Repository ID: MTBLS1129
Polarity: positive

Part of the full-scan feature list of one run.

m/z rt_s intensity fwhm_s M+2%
535.205 307 6.6e3 2 104
329.230 308 2.5e3 3 -
603.539 308 2.4e3 3 -
257.979 309 4.9e3 15 -
129.979 309 3.5e3 221 -
272.933 309 9.3e3 5 -
169.978 309 2.9e3 25 -
254.249 310 1.2e4 2 -
272.936 310 8.8e3 5 -
208.943 310 5.7e3 150 -
348.989 310 5.4e3 4 -
273.955 310 4.5e3 49 -
348.214 310 4.5e3 3 -
327.008 310 3.8e3 3 -
217.107 310 2.7e3 6 -
350.989 310 5.6e3 4 -
329.006 310 3.1e3 3 -
251.000 310 2.8e3 3 -
177.954 310 2.4e3 31 -
214.252 311 1.1e4 3 -
419.239 312 3.6e3 3 -
229.139 312 2.7e3 8 -
256.299 313 6.1e3 3 -
288.291 313 3.5e3 3 -
388.308 313 2.7e3 4 -
158.961 314 1.0e4 172 -
228.270 314 6.3e3 3 -
344.281 315 3.4e3 3 -
236.999 316 2.9e3 24 -
233.077 316 2.6e3 69 -
279.096 316 7.3e3 5 -
282.907 316 4.1e3 4 -
238.216 317 5.4e3 3 -
272.936 317 9.4e3 22 -
279.092 317 7.4e3 22 -
603.540 317 2.6e3 3 -
239.969 317 1.1e4 13 -
847.247 318 3.6e3 3 -
846.847 318 2.6e3 3 -
260.238 318 2.5e3 3 -
839.461 318 6.1e3 3 -
839.663 318 5.4e3 3 -
839.861 318 3.5e3 3 -
847.258 318 2.7e3 4 -
245.917 318 2.3e3 7 -
839.257 318 4.2e3 3 -
847.049 318 2.8e3 3 -
176.972 319 3.4e3 171 -
229.142 319 2.6e3 3 -
174.128 320 1.8e4 3 -
146.981 320 2.4e3 5 -
209.191 320 4.8e3 6 -
298.277 320 3.6e3 3 -
281.267 321 3.7e3 3 -
168.024 321 3.2e3 73 -
213.139 321 2.4e3 3 -
260.925 322 3.9e3 157 -
261.114 322 2.7e3 3 -
324.236 322 1.1e4 3 -
279.092 322 7.1e3 2 -
242.285 322 2.4e3 16 -
137.987 322 3.0e3 195 -
242.282 322 2.5e3 3 -
605.551 323 4.0e3 28 -
247.894 323 2.5e3 4 -
56.966 323 2.4e3 131 -
239.966 324 1.1e4 25 -
282.907 324 4.1e3 7 -
165.046 324 3.4e3 69 -
257.979 324 4.1e3 22 -
147.034 324 2.3e3 3 -
453.166 325 6.5e3 3 -
82.014 325 4.0e3 234 -
261.110 325 3.2e3 25 -
415.212 325 7.2e3 3 -
514.318 325 4.2e3 3 -
146.979 325 2.5e3 3 -
245.917 326 2.4e3 14 -
219.896 326 3.9e3 3 -
362.173 327 6.0e3 3 -
165.987 327 2.5e3 35 -
282.903 327 3.7e3 2 -
325.139 327 1.3e4 3 -
159.077 327 1.1e4 3 -
307.129 327 1.1e4 3 -
521.217 327 7.8e3 3 -
482.323 327 6.2e3 3 -
230.122 327 4.1e3 3 -
538.206 327 3.0e3 3 -
443.272 327 2.7e3 3 -
381.201 327 2.4e3 3 -
268.264 328 3.3e3 4 -
247.891 328 2.3e3 3 -
237.002 328 2.9e3 5 -
288.200 328 1.3e4 3 -
301.133 328 3.2e3 1 -
761.587 328 2.4e3 44 -
168.024 329 3.1e3 31 -
229.139 329 2.4e3 2 -
279.092 329 7.2e3 6 -
337.235 329 4.5e3 5 -
282.907 329 4.2e3 2 -
293.210 330 9.9e3 4 -
435.317 330 3.0e3 3 -
468.310 330 2.9e3 3 -
395.325 330 6.6e3 3 -
457.229 330 4.8e3 3 -
393.308 330 2.4e3 2 -
88.953 331 1.5e4 3 -
188.919 331 1.0e4 1 -
318.880 331 9.0e3 2 -
192.942 331 4.3e3 2 -
311.146 331 3.1e3 2 -
539.209 331 1.5e4 3 -
282.903 331 4.3e3 7 -
431.322 332 2.5e3 6 -
531.266 332 3.4e3 3 -
247.894 332 2.6e3 5 -
229.139 333 2.7e3 3 -
219.899 333 4.1e3 4 -
256.168 333 3.8e3 2 -
272.200 333 7.8e3 3 -
169.977 334 2.9e3 13 -
258.281 334 5.3e3 3 -
242.282 335 2.3e3 4 -
247.891 335 2.4e3 6 -
272.933 335 8.8e3 8 -
282.907 335 4.0e3 2 -
126.989 336 4.2e3 39 -
217.104 336 2.7e3 1 -
149.082 336 2.5e3 36 -
455.383 337 1.5e4 3 -
375.213 337 3.5e3 3 -
103.075 337 2.3e3 3 -
382.316 337 7.1e3 3 -
175.133 337 6.2e3 3 -
490.288 337 3.5e3 3 -
104.106 338 9.5e3 3 -
253.633 338 7.5e3 3 -
321.130 338 4.9e3 3 -
552.262 338 2.7e3 3 -
263.201 339 1.5e4 2 -
229.139 339 3.0e3 6 -
270.316 339 2.7e3 3 -
264.208 339 2.6e3 2 -
282.277 339 3.5e3 3 -
165.987 339 3.1e3 14 -
396.310 340 2.6e3 3 -
384.295 341 3.5e3 3 -
185.115 341 5.0e3 84 -
389.246 341 3.0e3 2 -
247.894 341 2.7e3 3 -
494.323 341 9.1e3 3 -
389.251 341 3.3e3 3 -
350.255 341 6.4e3 5 -
542.324 341 2.5e3 3 -
266.641 341 2.5e3 3 -
219.899 342 4.2e3 10 -
272.933 342 8.9e3 17 -
446.312 342 2.9e3 3 -
169.977 342 2.7e3 38 -
73.532 343 3.4e3 126 -
237.002 343 2.8e3 2 -
236.999 343 3.1e3 14 -
219.896 344 3.9e3 6 -
603.534 344 2.8e3 63 -
118.066 345 1.3e4 103 -
149.060 345 5.9e3 3 -
247.894 345 2.6e3 3 -
790.561 345 2.4e3 3 -
272.936 345 8.6e3 7 -
284.292 345 7.7e3 3 -
252.269 345 5.1e3 2 -
625.247 345 2.5e3 3 -
273.166 345 2.4e3 4 -
264.268 345 3.8e3 3 -
445.338 346 5.9e3 4 -
257.975 346 3.6e3 5 -
358.167 346 3.7e3 3 -
363.147 346 2.9e3 3 -
490.223 347 2.9e3 3 -
474.256 347 2.8e3 3 -
447.180 347 2.5e3 2 -
245.615 347 3.0e3 2 -
416.338 347 1.2e4 3 -
257.979 347 3.6e3 7 -
247.894 347 2.5e3 4 -
516.307 348 1.1e4 3 -
308.616 348 3.6e3 3 -
578.274 348 6.3e3 3 -
478.291 348 5.6e3 7 -
267.139 349 5.8e3 3 -
242.285 349 7.4e3 5 -
242.282 349 7.2e3 4 -
219.896 349 3.5e3 3 -
270.625 350 2.8e3 7 -
540.238 350 2.5e3 4 -
482.326 350 3.2e3 3 -
524.275 350 2.7e3 7 -
361.272 350 1.4e4 3 -
